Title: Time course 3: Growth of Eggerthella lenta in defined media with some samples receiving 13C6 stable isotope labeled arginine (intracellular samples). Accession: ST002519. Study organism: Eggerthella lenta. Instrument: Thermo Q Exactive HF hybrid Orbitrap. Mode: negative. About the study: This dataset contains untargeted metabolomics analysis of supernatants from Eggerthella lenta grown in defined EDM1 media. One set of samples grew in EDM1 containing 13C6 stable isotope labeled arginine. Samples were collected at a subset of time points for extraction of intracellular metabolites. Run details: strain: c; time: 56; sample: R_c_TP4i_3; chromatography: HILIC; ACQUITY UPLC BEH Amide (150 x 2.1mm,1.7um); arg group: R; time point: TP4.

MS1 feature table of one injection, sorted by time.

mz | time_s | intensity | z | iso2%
111.0200 | 269 | 1.1e5 | - | -
130.0510 | 269 | 9.4e4 | - | -
91.0194 | 269 | 5.5e4 | - | -
61.9972 | 269 | 5.1e4 | - | -
214.9375 | 269 | 3.2e4 | - | -
190.9775 | 269 | 3.0e4 | - | -
123.9020 | 269 | 3.0e4 | - | -
188.8948 | 269 | 3.0e4 | - | -
212.1321 | 269 | 2.3e4 | - | -
146.9712 | 269 | 2.3e4 | - | -
214.8682 | 269 | 2.1e4 | - | -
241.9684 | 269 | 2.0e4 | - | -
102.9336 | 269 | 1.7e4 | - | -
83.0252 | 269 | 1.2e4 | - | -
216.9361 | 269 | 1.1e4 | - | -
195.9061 | 270 | 1.4e5 | - | -
247.8925 | 270 | 2.9e4 | - | -
166.8918 | 270 | 2.6e4 | - | -
244.8971 | 270 | 2.4e4 | - | -
241.9144 | 270 | 1.4e4 | - | -
186.9056 | 270 | 1.2e4 | - | -
134.0473 | 270 | 1.2e5 | 1 | -
135.0107 | 270 | 6.8e4 | - | -
187.8164 | 270 | 1.4e4 | - | -
241.8334 | 270 | 1.2e4 | - | -
193.9108 | 271 | 1.1e4 | - | -
103.0037 | 272 | 3.3e4 | - | -
267.8744 | 272 | 3.1e4 | - | -
124.8912 | 272 | 2.4e4 | - | -
91.0005 | 272 | 2.1e4 | - | -
127.0764 | 272 | 1.4e4 | - | -
184.8899 | 272 | 1.4e4 | - | -
240.9023 | 273 | 1.2e5 | - | -
186.8977 | 273 | 9.2e4 | - | -
182.9194 | 273 | 3.2e4 | - | -
184.0075 | 273 | 2.7e4 | - | -
223.9121 | 273 | 2.3e4 | - | -
214.8903 | 273 | 2.0e4 | - | -
60.4752 | 273 | 1.7e4 | - | -
174.0885 | 273 | 1.6e4 | - | -
245.9029 | 273 | 1.2e4 | - | -
263.9198 | 273 | 1.9e4 | - | -
190.9182 | 273 | 1.7e4 | - | -
189.8118 | 273 | 1.4e4 | - | -
210.8843 | 273 | 1.3e4 | - | -
171.0664 | 275 | 1.5e5 | 1 | -
170.8841 | 275 | 8.9e4 | - | -
226.9092 | 275 | 8.7e4 | - | -
61.9792 | 275 | 5.3e4 | - | -
103.9202 | 275 | 5.1e4 | - | -
103.0038 | 275 | 3.7e4 | - | -
112.9631 | 275 | 3.5e4 | - | -
190.8792 | 275 | 3.4e4 | - | -
213.9168 | 275 | 3.1e4 | - | -
190.8885 | 275 | 2.2e4 | - | -
241.8287 | 275 | 2.1e4 | - | -
251.0597 | 275 | 2.1e4 | - | -
118.0298 | 275 | 1.8e4 | - | -
184.9149 | 275 | 1.5e4 | - | -
315.1752 | 275 | 1.4e4 | - | -
60.4761 | 275 | 1.3e4 | - | -
187.8712 | 275 | 1.3e4 | - | -
256.8934 | 275 | 1.2e4 | - | -
292.8965 | 276 | 9.6e4 | - | -
219.9300 | 276 | 1.6e4 | - | -
192.8904 | 277 | 1.3e4 | - | -
130.0510 | 277 | 9.6e4 | - | -
122.8941 | 277 | 7.8e4 | - | -
90.9881 | 277 | 5.5e4 | - | -
180.9191 | 277 | 3.9e4 | - | -
298.0781 | 277 | 2.6e4 | - | -
190.9382 | 277 | 1.9e4 | - | -
149.9132 | 277 | 1.7e4 | - | -
178.9161 | 277 | 1.5e4 | - | -
188.8878 | 277 | 1.5e4 | - | -
212.8849 | 278 | 1.7e5 | - | -
239.9037 | 278 | 1.3e5 | - | -
235.0824 | 278 | 9.7e4 | 1 | -
124.9840 | 278 | 3.1e4 | - | -
326.0368 | 278 | 2.8e4 | - | -
212.0176 | 278 | 2.4e4 | - | -
354.0318 | 278 | 2.2e4 | - | -
104.9281 | 278 | 1.9e4 | - | -
187.8888 | 278 | 1.6e4 | - | -
893.5854 | 278 | 1.2e4 | - | -
216.8179 | 278 | 1.1e4 | - | -
215.8808 | 279 | 7.1e4 | - | -
213.8834 | 279 | 7.1e4 | - | -
140.9861 | 279 | 5.4e4 | - | -
199.0283 | 279 | 2.2e4 | - | -
220.8731 | 279 | 1.3e4 | - | -
74.0248 | 279 | 1.2e4 | - | -
180.9732 | 279 | 1.2e4 | - | -
100.9051 | 279 | 1.6e4 | - | -
214.9367 | 280 | 3.0e4 | - | -
212.1303 | 280 | 1.9e4 | - | -
150.9163 | 280 | 1.4e4 | - | -
352.8816 | 280 | 1.1e4 | - | -
228.9047 | 281 | 3.7e4 | - | -
185.0126 | 281 | 2.9e4 | - | -
338.8593 | 282 | 4.0e4 | - | -
89.9258 | 282 | 1.5e4 | - | -
403.8317 | 282 | 2.6e4 | - | -
146.9715 | 283 | 2.5e4 | - | -
61.9905 | 283 | 1.2e4 | - | -
190.9376 | 284 | 1.7e4 | - | -
190.9174 | 284 | 1.5e4 | - | -
140.9861 | 285 | 5.3e4 | - | -
91.0076 | 285 | 1.9e4 | - | -
101.9519 | 285 | 1.7e4 | - | -
146.9705 | 287 | 2.2e4 | - | -
337.8615 | 287 | 1.3e4 | - | -
136.0404 | 287 | 1.1e4 | - | -
232.7642 | 287 | 1.1e4 | - | -
145.9418 | 288 | 1.0e5 | 1 | -
306.0582 | 288 | 8.3e4 | - | -
243.0624 | 288 | 3.9e4 | - | -
190.9790 | 288 | 2.9e4 | - | -
214.9404 | 288 | 2.7e4 | - | -
113.0086 | 288 | 2.5e4 | - | -
205.9234 | 288 | 2.0e4 | - | -
190.9181 | 288 | 1.8e4 | - | -
185.8959 | 288 | 1.7e4 | - | -
241.9708 | 288 | 1.4e4 | - | -
352.8529 | 288 | 1.2e4 | - | -
201.9833 | 288 | 1.2e4 | - | -
275.9061 | 288 | 4.7e4 | - | -
129.0387 | 288 | 3.5e4 | - | -
289.0680 | 288 | 3.4e4 | - | -
135.0313 | 288 | 2.8e4 | - | -
161.8847 | 288 | 2.5e4 | - | -
355.8498 | 288 | 2.1e4 | - | -
146.9445 | 288 | 1.3e4 | - | -
146.9054 | 289 | 2.6e4 | - | -
217.8779 | 289 | 2.5e4 | - | -
112.9900 | 289 | 2.4e4 | - | -
343.8939 | 289 | 1.4e4 | - | -
190.8821 | 290 | 2.7e4 | - | -
214.8249 | 290 | 2.3e4 | - | -
112.9645 | 290 | 2.2e4 | - | -
212.0209 | 290 | 1.8e4 | - | -
285.1265 | 290 | 1.4e4 | - | -
329.0854 | 291 | 5.3e4 | - | -
275.8800 | 291 | 2.8e4 | - | -
312.0952 | 291 | 1.4e5 | 1 | -
140.9861 | 291 | 6.0e4 | - | -
335.8622 | 291 | 2.3e4 | - | -
222.9136 | 291 | 2.2e4 | - | -
340.8550 | 291 | 1.7e4 | - | -
196.9219 | 291 | 1.6e4 | - | -
302.0663 | 291 | 1.5e4 | - | -
100.9050 | 291 | 1.5e4 | - | -
488.7671 | 291 | 1.2e4 | - | -
149.9369 | 291 | 1.2e4 | - | -
353.8491 | 292 | 3.7e4 | - | -
388.8419 | 292 | 3.4e4 | - | -
146.9723 | 292 | 2.7e4 | - | -
372.8397 | 292 | 1.1e4 | - | -
425.8139 | 292 | 1.1e4 | - | -
130.0510 | 293 | 1.2e5 | - | -
307.8562 | 293 | 4.7e4 | - | -
285.9088 | 293 | 4.4e4 | - | -
183.8981 | 293 | 2.4e4 | - | -
359.1253 | 293 | 2.0e4 | - | -
305.8611 | 293 | 1.2e4 | - | -
404.8467 | 294 | 1.5e4 | - | -
146.9451 | 294 | 1.2e4 | - | -
146.9420 | 294 | 1.9e4 | - | -
146.9073 | 295 | 2.1e4 | - | -
187.8158 | 295 | 2.1e4 | - | -
133.0122 | 295 | 1.1e4 | - | -
193.9268 | 295 | 1.1e4 | - | -
212.1333 | 296 | 2.2e4 | - | -
155.8742 | 296 | 2.2e4 | - | -
211.9147 | 296 | 1.5e4 | - | -
214.8923 | 296 | 1.4e4 | - | -
260.9164 | 296 | 1.4e4 | - | -
281.9501 | 296 | 1.2e4 | - | -
405.8321 | 296 | 1.1e4 | - | -
192.9329 | 297 | 2.0e4 | - | -
357.8263 | 297 | 1.7e4 | - | -
190.9192 | 297 | 1.6e4 | - | -
189.8116 | 298 | 1.3e4 | - | -
136.8945 | 298 | 1.3e4 | - | -
130.0510 | 299 | 1.1e5 | - | -
173.1045 | 299 | 3.3e4 | - | -
146.9705 | 299 | 2.4e4 | - | -
324.8466 | 299 | 1.6e4 | - | -
216.8839 | 299 | 1.5e4 | - | -
334.8639 | 300 | 2.2e4 | - | -
370.8395 | 300 | 1.7e4 | - | -
145.0255 | 300 | 1.1e4 | - | -
206.9218 | 300 | 2.4e4 | - | -
484.7906 | 300 | 1.4e4 | - | -
390.8379 | 301 | 1.4e4 | - | -
190.9402 | 301 | 1.3e4 | - | -
197.8081 | 302 | 1.2e4 | - | -
241.8932 | 302 | 1.1e4 | - | -
100.9049 | 302 | 1.1e4 | - | -
187.8130 | 303 | 2.8e4 | - | -
